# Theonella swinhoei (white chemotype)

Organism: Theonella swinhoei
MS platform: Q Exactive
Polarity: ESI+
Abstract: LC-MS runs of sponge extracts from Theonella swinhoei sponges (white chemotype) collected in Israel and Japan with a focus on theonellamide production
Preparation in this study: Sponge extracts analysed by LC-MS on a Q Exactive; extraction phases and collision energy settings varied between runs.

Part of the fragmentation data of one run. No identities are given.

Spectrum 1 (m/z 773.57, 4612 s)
175.1329	100
233.1746	50
389.2503	22
447.2924	30
505.3336	28
563.3765	27
621.4185	26
679.4606	28
737.5004	26
771.4862	17

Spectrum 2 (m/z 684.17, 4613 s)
157.1225	42
175.1329	100
233.1745	49
359.0282	24
389.2515	35
447.2927	51
505.3352	40
563.3773	44
621.4175	45
679.4600	54

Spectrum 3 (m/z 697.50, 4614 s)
175.1328	60
233.1744	32
331.2084	27
389.2504	80
447.2921	100
505.3341	90
563.3760	77
621.4177	73
679.4591	63
680.4626	25

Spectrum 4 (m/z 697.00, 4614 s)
157.1222	46
175.1328	100
233.1744	51
389.2501	66
447.2922	86
505.3340	82
563.3767	73
564.3815	26
621.4181	57
679.4593	56

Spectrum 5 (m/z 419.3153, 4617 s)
57.0707	30
59.0500	4
71.0863	64
72.0896	3
85.1018	32
89.0603	8
121.0650	11
129.0184	3
149.0233	100
150.0266	9

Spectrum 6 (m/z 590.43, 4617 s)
172.0943	100
175.1328	93
233.1742	36
291.2340	25
413.2658	36
422.8027	69
423.8040	31
441.2969	56
485.8125	28
588.4553	25

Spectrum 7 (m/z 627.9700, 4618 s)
149.0233	14
157.1223	12
175.1329	23
227.2004	100
228.2038	13
422.8033	30
447.2925	9
485.8116	11
505.3339	9
621.4179	9

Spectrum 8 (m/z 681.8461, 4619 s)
157.1223	29
175.1328	74
233.1744	36
389.2502	20
447.2921	26
495.2651	24
505.3333	28
563.3762	27
621.4186	31
679.4596	100

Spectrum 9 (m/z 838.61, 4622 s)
175.1329	100
233.1748	48
389.2497	10
447.2930	10
505.3324	12
563.3752	29
621.4179	29
679.4582	23
737.5029	29
795.5422	30

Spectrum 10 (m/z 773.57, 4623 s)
175.1329	100
233.1746	60
389.2514	23
447.2919	31
505.3340	25
563.3762	28
621.4207	29
679.4600	34
737.4998	31
771.4863	30

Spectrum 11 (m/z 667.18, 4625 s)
157.1223	41
175.1329	93
233.1741	39
331.2081	34
359.0278	75
389.2508	88
447.2926	97
505.3337	100
563.3762	83
621.4188	72

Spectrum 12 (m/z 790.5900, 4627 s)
175.1328	100
233.1745	50
447.2924	16
505.3332	16
563.3770	16
621.4177	20
679.4601	23
737.5021	27
788.0427	60
788.5413	29

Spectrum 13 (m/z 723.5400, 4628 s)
157.1223	42
175.1329	100
233.1747	45
389.2501	37
447.2924	54
505.3341	52
563.3766	49
621.4182	55
679.4594	57
721.4708	25

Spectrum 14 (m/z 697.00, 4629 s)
175.1329	50
233.1744	30
331.2091	35
389.2504	72
447.2923	100
505.3349	80
563.3770	75
621.4182	66
622.4235	26
679.4605	56

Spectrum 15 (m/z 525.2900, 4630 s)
377.8055	5
407.8166	10
408.8176	4
420.8082	11
422.8032	20
425.8272	15
426.8279	5
443.8377	3
481.8165	6
525.2871	100

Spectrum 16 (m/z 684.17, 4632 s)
157.1223	43
175.1329	100
233.1745	52
389.2505	49
447.2925	71
505.3343	66
563.3767	60
621.4178	68
679.4595	78
680.4626	31

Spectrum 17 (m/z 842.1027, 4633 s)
117.0913	100
175.1326	64
389.2511	64
447.2910	76
505.3348	70
563.3774	67
621.4191	96
679.4608	91
737.5027	83
795.5422	69

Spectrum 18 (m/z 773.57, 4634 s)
175.1328	100
233.1746	50
389.2501	31
447.2913	36
505.3351	38
563.3757	39
621.4193	41
679.4593	47
737.5024	41
771.4858	82

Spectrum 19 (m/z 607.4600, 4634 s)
133.0860	83
157.1222	51
175.1328	100
177.1121	15
233.1746	41
389.2502	43
447.2926	57
505.3340	50
563.3756	36
605.3986	15

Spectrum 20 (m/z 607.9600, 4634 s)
133.0860	93
157.1224	48
175.1329	100
233.1744	37
331.2078	26
355.0686	23
389.2507	76
447.2921	83
505.3337	68
563.3776	58

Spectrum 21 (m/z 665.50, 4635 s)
157.1223	45
175.1329	100
233.1744	43
389.2506	48
447.2928	61
495.2645	24
505.3345	53
563.3764	50
621.4183	57
663.4462	27

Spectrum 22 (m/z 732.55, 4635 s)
157.1222	33
175.1328	100
184.0734	35
233.1745	41
447.2913	22
563.3765	19
621.4214	20
679.4609	27
730.0011	67
730.5032	27

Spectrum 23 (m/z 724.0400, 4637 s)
157.1222	43
175.1329	100
233.1746	44
389.2504	62
447.2926	73
505.3343	76
563.3757	77
621.4175	76
679.4598	78
680.4647	21

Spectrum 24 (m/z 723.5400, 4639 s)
157.1223	47
175.1329	100
233.1744	49
389.2502	39
447.2926	58
505.3344	48
563.3765	51
621.4184	52
679.4604	49
721.4740	25

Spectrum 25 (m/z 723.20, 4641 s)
157.1223	41
175.1329	100
233.1746	45
389.2496	17
447.2921	27
505.3341	26
563.3756	24
621.4191	30
679.4605	28
721.4751	17

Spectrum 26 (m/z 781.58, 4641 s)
175.1328	100
233.1744	60
389.2504	51
447.2925	72
496.3292	32
505.3336	76
563.3762	76
621.4180	87
679.4599	78
737.5014	93

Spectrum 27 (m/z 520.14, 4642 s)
117.0914	5
130.1592	100
131.1626	9
133.0860	38
167.0554	4
177.1121	7
299.0615	14
300.0625	4
405.8218	5
423.8325	8

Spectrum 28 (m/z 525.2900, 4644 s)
377.8055	4
407.8167	13
408.8174	5
420.8083	15
422.8032	18
425.8270	23
426.8278	9
443.8377	7
481.8164	8
525.2865	100

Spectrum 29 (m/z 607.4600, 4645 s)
133.0860	100
157.1223	28
175.1329	57
177.1122	18
233.1744	23
389.2509	27
447.2926	30
505.3361	24
563.3778	19
605.3915	18

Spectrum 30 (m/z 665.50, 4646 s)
157.1224	50
175.1329	100
233.1743	50
389.2503	59
447.2925	75
495.2641	19
505.3345	74
563.3763	66
621.4180	62
663.4606	31

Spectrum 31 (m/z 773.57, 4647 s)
175.1329	100
233.1746	45
389.2511	19
447.2924	27
505.3350	27
563.3754	28
621.4171	28
679.4598	30
737.5013	28
771.4866	37

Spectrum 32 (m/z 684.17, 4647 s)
157.1223	39
175.1329	100
233.1747	44
389.2503	50
447.2925	54
505.3340	57
563.3765	61
621.4175	67
679.4594	62
680.4621	28

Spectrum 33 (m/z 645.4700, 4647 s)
157.1225	34
175.1329	84
233.1743	40
389.2511	79
447.2920	99
505.3345	91
563.3769	86
621.4175	100
622.4235	31
642.9379	46

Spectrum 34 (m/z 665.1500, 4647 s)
157.1223	48
175.1329	100
233.1745	39
389.2508	41
438.2868	22
447.2935	51
505.3337	48
563.3766	45
621.4169	45
663.4588	37

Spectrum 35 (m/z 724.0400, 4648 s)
157.1224	42
175.1329	100
233.1748	43
313.1982	26
389.2508	79
447.2923	97
505.3345	91
563.3766	76
621.4182	86
679.4601	85

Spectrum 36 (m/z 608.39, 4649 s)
133.0861	80
157.1224	44
175.1329	91
233.1745	37
313.1987	29
331.2091	35
389.2507	91
447.2924	100
505.3345	91
563.3759	74

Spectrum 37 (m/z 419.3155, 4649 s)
57.0707	32
59.0499	3
71.0863	64
72.0896	4
85.1018	33
89.0603	8
121.0651	7
130.1591	3
149.0234	100
150.0265	9

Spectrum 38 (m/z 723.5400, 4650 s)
157.1222	43
175.1328	100
233.1743	43
389.2504	55
438.2868	24
447.2919	68
505.3338	75
563.3762	68
621.4177	72
679.4597	74

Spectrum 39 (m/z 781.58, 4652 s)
175.1329	100
233.1745	50
389.2505	45
447.2925	60
467.3081	21
505.3339	59
563.3763	62
621.4180	64
679.4594	69
737.5020	75

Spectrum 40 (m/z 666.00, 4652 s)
157.1222	42
175.1329	100
233.1744	44
331.2082	28
359.0284	22
389.2505	70
447.2923	86
505.3347	85
563.3768	68
621.4185	71

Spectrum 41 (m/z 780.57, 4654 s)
175.1328	100
233.1747	52
389.2513	35
447.2928	48
467.3087	26
505.3341	53
563.3766	46
621.4177	56
679.4598	56
737.5029	58

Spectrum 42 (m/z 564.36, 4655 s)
133.0860	54
172.0942	16
177.1122	10
389.8055	10
407.8166	60
413.2657	9
423.8329	14
425.8271	100
443.8382	27
481.8163	60

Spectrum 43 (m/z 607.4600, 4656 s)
133.0860	100
157.1221	37
175.1328	86
177.1123	20
233.1742	31
331.2086	19
389.2507	48
447.2920	69
505.3342	51
563.3771	44

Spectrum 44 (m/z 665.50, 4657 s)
157.1223	44
175.1329	100
233.1741	39
389.2502	52
447.2929	61
495.2644	24
505.3345	59
563.3765	57
621.4184	56
663.4602	29

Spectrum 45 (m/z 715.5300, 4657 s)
157.1222	44
175.1328	100
227.2003	99
233.1743	51
389.2506	27
447.2923	33
505.3345	39
563.3765	38
621.4175	38
679.4596	38

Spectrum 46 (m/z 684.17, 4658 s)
157.1223	46
175.1328	100
233.1744	53
389.2505	59
447.2923	82
505.3339	77
563.3761	69
621.4175	88
679.4590	87
680.4626	31

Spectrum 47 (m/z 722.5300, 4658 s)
157.1223	36
175.1328	100
233.1745	45
389.2503	24
447.2920	31
505.3344	32
563.3766	33
621.4189	38
679.4588	39
680.4651	17

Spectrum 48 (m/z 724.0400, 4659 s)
157.1221	40
175.1327	90
233.1743	48
331.2090	26
389.2501	70
447.2921	100
505.3339	83
563.3759	86
621.4180	79
679.4592	83

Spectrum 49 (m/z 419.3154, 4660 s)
57.0707	31
71.0863	61
72.0896	3
85.1018	33
89.0603	8
121.0651	7
129.0187	3
133.0859	3
149.0233	100
150.0266	8

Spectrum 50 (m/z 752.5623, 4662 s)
108.0860	15
115.0756	64
117.0912	100
157.1222	24
175.1327	42
233.1744	15
447.2920	13
505.3333	13
563.3763	12
679.4600	12

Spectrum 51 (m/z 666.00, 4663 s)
157.1223	45
175.1328	90
233.1742	50
313.1981	28
331.2085	34
389.2503	91
447.2918	100
505.3338	88
563.3765	80
621.4174	84

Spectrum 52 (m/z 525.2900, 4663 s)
227.2008	4
301.0589	5
377.8055	5
407.8170	11
420.8086	11
422.8032	17
425.8271	16
426.8279	6
481.8144	6
525.2866	100

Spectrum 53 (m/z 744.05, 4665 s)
157.1223	48
175.1327	98
233.1746	47
389.2506	67
447.2921	93
505.3337	93
563.3757	76
621.4176	93
679.4595	99
737.5019	100

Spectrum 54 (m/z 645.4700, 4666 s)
157.1221	39
175.1328	100
233.1746	43
389.2505	63
447.2925	67
505.3332	84
563.3760	73
621.4171	84
622.4226	28
642.9390	36

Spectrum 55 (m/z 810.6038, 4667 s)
115.0756	75
117.0912	100
157.1223	30
175.1328	62
233.1746	18
447.2926	18
505.3344	16
621.4175	16
679.4579	17
737.5011	17

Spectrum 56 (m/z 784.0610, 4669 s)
115.0756	62
117.0912	100
175.1328	43
389.2502	57
447.2923	71
505.3344	65
563.3759	63
621.4172	61
679.4595	66
737.5001	55

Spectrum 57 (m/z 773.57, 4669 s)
175.1328	69
233.1744	36
389.2500	22
447.2921	32
505.3347	29
563.3753	28
621.4164	32
679.4594	33
737.5045	29
771.4864	100

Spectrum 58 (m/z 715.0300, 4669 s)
157.1223	21
175.1329	43
227.2004	100
233.1746	20
389.2496	11
447.2924	14
505.3337	17
563.3768	18
621.4161	17
679.4591	21

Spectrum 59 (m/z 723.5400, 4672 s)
157.1223	40
175.1329	100
233.1746	44
389.2503	43
447.2923	60
505.3344	52
563.3762	55
621.4180	60
679.4594	65
680.4639	19

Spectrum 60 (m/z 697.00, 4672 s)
157.1223	39
175.1329	87
233.1747	47
313.1976	31
389.2509	86
447.2925	100
505.3345	84
563.3770	89
621.4177	86
679.4600	75

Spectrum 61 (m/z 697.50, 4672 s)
175.1328	59
233.1744	30
331.2089	31
389.2503	85
447.2923	100
505.3344	93
563.3763	82
621.4179	78
622.4201	27
679.4595	67

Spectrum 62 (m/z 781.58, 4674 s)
175.1328	100
233.1745	49
389.2505	46
447.2922	63
505.3339	53
563.3762	67
621.4180	66
679.4597	68
737.5018	70
738.5009	25

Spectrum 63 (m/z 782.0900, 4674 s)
175.1328	100
233.1748	46
389.2501	73
447.2921	91
505.3345	87
563.3761	96
621.4191	89
679.4595	91
737.5015	87
738.5029	27

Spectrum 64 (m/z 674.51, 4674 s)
157.1222	21
175.1328	65
227.2004	100
228.2040	20
233.1746	24
447.2917	14
505.3338	13
563.3760	14
621.4186	14
671.9591	30

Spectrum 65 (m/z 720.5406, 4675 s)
157.1222	37
175.1328	100
233.1744	49
389.2510	32
447.2923	43
505.3346	49
563.3766	48
621.4187	52
679.4599	57
680.4632	21

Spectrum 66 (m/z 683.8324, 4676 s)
157.1223	43
175.1329	100
233.1745	41
285.0092	34
359.0277	70
447.2921	54
505.3345	47
563.3760	50
621.4175	52
679.4598	61

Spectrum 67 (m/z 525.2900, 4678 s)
377.8061	4
407.8167	10
408.8170	4
420.8083	9
422.8032	17
425.8271	14
426.8286	5
443.8378	3
481.8173	5
525.2869	100

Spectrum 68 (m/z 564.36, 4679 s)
133.0860	51
172.0943	15
177.1121	10
389.8057	10
405.8229	9
407.8166	63
423.8322	16
425.8271	100
443.8379	23
481.8163	56

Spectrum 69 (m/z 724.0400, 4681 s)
157.1223	45
175.1328	100
233.1745	51
389.2505	59
447.2924	78
505.3341	76
563.3767	71
621.4176	67
679.4594	73
680.4640	20

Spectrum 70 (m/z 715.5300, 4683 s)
157.1223	34
175.1328	74
227.2004	100
233.1747	34
389.2506	26
447.2923	33
505.3345	30
563.3770	29
621.4173	32
679.4573	29

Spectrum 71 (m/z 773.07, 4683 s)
383.2053	23
389.2508	20
413.2661	16
447.2935	31
505.3355	30
563.3773	31
621.4184	31
679.4602	33
737.5005	36
771.4878	100

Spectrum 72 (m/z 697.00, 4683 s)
157.1222	46
175.1328	100
233.1741	49
331.2086	30
389.2505	86
447.2922	91
505.3346	79
563.3770	79
621.4177	70
679.4597	60

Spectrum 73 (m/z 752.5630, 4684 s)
108.0860	18
115.0756	66
117.0912	100
157.1222	22
175.1328	41
233.1741	15
447.2921	12
505.3335	11
563.3762	11
621.4175	11

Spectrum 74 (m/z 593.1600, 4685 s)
133.0859	28
157.1223	34
172.0942	40
175.1328	76
239.0947	36
285.0092	100
299.0613	64
355.0696	55
477.8231	61
495.8336	79

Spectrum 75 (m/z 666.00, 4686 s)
157.1221	41
175.1328	97
233.1741	47
313.1975	22
331.2079	26
389.2503	80
447.2924	100
505.3336	92
563.3770	81
621.4182	77

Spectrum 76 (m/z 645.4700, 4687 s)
157.1223	40
175.1328	100
233.1747	40
389.2507	54
447.2924	77
467.3083	23
505.3342	65
563.3763	63
621.4183	78
642.9381	43

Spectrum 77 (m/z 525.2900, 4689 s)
377.8053	8
407.8167	16
408.8176	6
420.8081	20
422.8031	36
425.8270	30
426.8280	11
443.8378	9
481.8161	10
525.2859	100

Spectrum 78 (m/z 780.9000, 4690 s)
175.1328	100
233.1743	44
389.2505	34
447.2922	48
496.3289	31
505.3343	39
563.3762	44
621.4171	43
679.4601	55
737.5013	60

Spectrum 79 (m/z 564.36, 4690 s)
117.0913	10
133.0860	44
172.0942	24
405.8224	9
407.8164	67
423.8321	17
425.8270	100
426.8282	9
443.8380	26
481.8163	57

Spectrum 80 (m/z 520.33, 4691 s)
130.1591	65
133.0859	17
149.0448	21
167.0553	23
225.0427	13
281.0505	10
299.0613	100
300.0618	32
301.0590	16
344.9758	26

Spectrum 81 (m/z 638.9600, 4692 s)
157.1223	27
175.1329	77
233.1741	36
331.2087	29
389.2505	100
447.2923	99
505.3335	90
563.3762	80
621.4180	61
622.4212	27

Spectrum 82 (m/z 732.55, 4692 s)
157.1222	38
175.1328	100
233.1745	45
447.2937	16
505.3335	18
563.3771	17
621.4198	22
679.4604	22
730.0002	61
730.5026	28

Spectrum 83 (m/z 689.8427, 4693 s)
157.1224	45
175.1327	100
233.1741	47
389.2507	44
447.2926	63
505.3341	60
563.3753	44
621.4183	50
679.4600	51
687.4704	34

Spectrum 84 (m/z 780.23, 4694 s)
175.1329	100
233.1746	47
389.2503	25
447.2925	34
505.3337	35
563.3770	35
621.4171	33
679.4605	47
737.5020	46
738.5072	19

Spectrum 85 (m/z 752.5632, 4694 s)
108.0860	20
115.0756	71
117.0912	100
157.1223	25
175.1328	49
233.1741	17
447.2931	11
505.3343	10
621.4178	11
679.4591	9

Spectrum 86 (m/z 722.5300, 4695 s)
157.1222	42
175.1329	100
233.1745	55
389.2501	37
447.2918	47
505.3343	44
563.3759	45
621.4187	48
679.4601	54
680.4623	19

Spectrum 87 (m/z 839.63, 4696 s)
175.1329	100
233.1749	59
389.2511	50
447.2926	64
505.3340	59
563.3761	62
621.4182	85
679.4613	81
737.5009	96
795.5444	97

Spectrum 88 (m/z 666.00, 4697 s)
157.1223	44
175.1328	95
233.1746	38
331.2095	28
359.0284	24
389.2508	74
447.2923	100
505.3345	87
563.3757	79
621.4183	73

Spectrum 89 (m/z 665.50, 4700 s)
157.1222	46
175.1329	100
233.1744	43
331.2092	23
389.2508	62
447.2917	79
505.3341	63
563.3757	61
621.4171	58
663.4601	24

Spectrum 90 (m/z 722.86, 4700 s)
157.1222	42
175.1328	100
233.1746	52
389.2505	32
438.2870	19
447.2924	45
505.3342	40
563.3763	43
621.4176	47
679.4594	49

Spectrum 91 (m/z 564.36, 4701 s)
133.0860	54
172.0942	15
177.1121	10
389.8056	8
403.7849	8
407.8165	56
423.8326	14
425.8271	100
443.8380	32
481.8161	63

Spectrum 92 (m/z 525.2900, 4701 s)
377.8056	4
407.8167	11
408.8175	5
420.8082	14
422.8032	21
425.8271	22
426.8278	7
443.8378	7
481.8160	8
525.2866	100

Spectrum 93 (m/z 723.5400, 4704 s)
157.1222	43
175.1328	100
233.1745	44
389.2505	52
447.2924	65
467.3081	24
505.3338	64
563.3762	63
621.4177	69
679.4584	65

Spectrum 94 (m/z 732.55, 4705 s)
157.1223	37
175.1328	100
184.0733	19
233.1745	45
447.2917	17
505.3345	17
621.4195	19
679.4586	23
730.0017	44
730.5039	24

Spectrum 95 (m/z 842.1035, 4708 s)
117.0913	75
175.1328	49
389.2506	68
447.2925	80
505.3345	85
563.3762	77
621.4182	92
679.4590	100
737.5022	95
795.5430	78

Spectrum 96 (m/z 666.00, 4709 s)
157.1223	39
175.1328	91
233.1743	39
313.1978	25
331.2086	30
389.2505	81
447.2924	100
505.3345	85
563.3757	77
621.4180	71

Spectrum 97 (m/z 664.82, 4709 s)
157.1223	44
175.1328	100
233.1743	47
359.0281	41
389.2502	26
447.2919	31
495.2650	20
505.3338	37
563.3770	34
621.4182	29

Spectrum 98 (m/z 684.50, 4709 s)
157.1223	45
175.1329	100
233.1743	48
285.0090	37
359.0279	65
447.2923	47
505.3330	38
563.3764	39
621.4169	43
679.4600	51

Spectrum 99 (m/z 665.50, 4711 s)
157.1222	43
175.1328	100
233.1742	43
331.2095	19
389.2504	50
447.2922	71
505.3343	63
563.3764	57
621.4173	58
663.4571	25

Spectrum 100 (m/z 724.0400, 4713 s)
157.1223	42
175.1328	100
233.1746	47
331.2087	27
389.2502	71
447.2923	87
505.3340	91
563.3759	84
621.4177	87
679.4593	83

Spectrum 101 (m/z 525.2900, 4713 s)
377.8053	6
407.8164	13
408.8169	5
420.8080	16
422.8030	28
425.8271	26
426.8276	9
443.8375	7
481.8164	8
525.2862	100

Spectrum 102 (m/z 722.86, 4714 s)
157.1223	44
175.1328	100
233.1745	47
389.2505	30
447.2924	35
505.3351	34
563.3762	36
621.4182	39
679.4598	42
680.4628	16

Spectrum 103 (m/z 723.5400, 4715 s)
157.1223	43
175.1329	100
233.1746	46
389.2506	44
447.2925	57
505.3345	58
525.3505	16
563.3766	52
621.4186	51
679.4594	53

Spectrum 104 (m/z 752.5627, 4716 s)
108.0861	18
115.0756	68
117.0912	100
118.0946	7
157.1222	23
175.1328	45
233.1741	16
447.2927	6
563.3758	5
737.5020	5

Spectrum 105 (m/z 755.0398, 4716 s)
115.0756	60
117.0912	100
175.1328	39
389.2504	38
447.2923	50
505.3342	45
563.3761	43
621.4175	40
679.4591	35
737.5012	31

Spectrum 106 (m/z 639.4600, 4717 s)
175.1329	56
233.1746	26
313.1982	25
331.2086	34
389.2505	84
447.2926	100
505.3343	83
506.3384	27
563.3763	67
621.4182	57

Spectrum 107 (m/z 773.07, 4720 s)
175.1328	100
233.1746	52
383.2045	18
389.2498	16
505.3351	18
563.3770	20
621.4173	18
679.4591	20
737.5016	27
771.4858	66

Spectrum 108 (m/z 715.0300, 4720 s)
157.1221	41
175.1328	100
227.2003	97
233.1744	47
389.2512	15
447.2919	19
505.3335	20
563.3765	21
621.4191	22
679.4595	25

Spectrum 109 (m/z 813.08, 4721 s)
175.1331	88
233.1742	45
389.2500	70
447.2926	80
505.3337	90
563.3765	90
621.4174	87
679.4589	100
737.5020	78
795.5419	63

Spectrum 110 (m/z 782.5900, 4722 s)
175.1329	91
233.1745	42
389.2503	74
447.2922	98
505.3341	88
563.3765	96
621.4177	96
679.4598	100
680.4646	35
737.5013	93

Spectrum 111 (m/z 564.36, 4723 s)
133.0859	45
172.0942	17
389.8051	10
405.8215	10
407.8164	71
423.8322	14
425.8269	100
443.8374	24
463.8044	9
481.8160	61

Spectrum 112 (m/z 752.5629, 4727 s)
108.0861	17
115.0756	68
117.0912	100
157.1222	25
175.1328	41
233.1741	13
447.2926	11
505.3342	10
563.3769	10
621.4166	11

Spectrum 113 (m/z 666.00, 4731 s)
157.1221	20
175.1327	57
233.1741	27
285.0096	25
359.0277	100
360.0285	24
447.2933	22
505.3351	24
563.3784	22
621.4178	22

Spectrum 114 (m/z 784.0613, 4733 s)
115.0756	61
117.0912	100
175.1328	50
389.2510	46
447.2928	49
505.3344	49
563.3755	46
621.4175	46
679.4597	47
737.5029	43

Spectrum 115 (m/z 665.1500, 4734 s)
157.1223	49
175.1328	100
233.1743	41
389.2513	29
447.2921	41
495.2653	24
505.3350	39
563.3752	39
621.4177	40
663.4556	27

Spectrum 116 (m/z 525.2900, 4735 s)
377.8054	6
407.8165	16
408.8173	6
420.8081	19
422.8030	28
425.8268	28
426.8276	10
443.8376	9
481.8159	10
525.2858	100

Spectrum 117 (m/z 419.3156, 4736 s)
57.0707	29
59.0499	3
71.0863	61
72.0896	3
85.1017	31
89.0603	8
121.0650	12
129.0184	4
149.0233	100
150.0266	10

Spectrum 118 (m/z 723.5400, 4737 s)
157.1223	43
175.1327	100
233.1745	46
389.2507	42
447.2927	50
505.3344	52
563.3764	50
621.4178	50
679.4591	54
680.4625	19
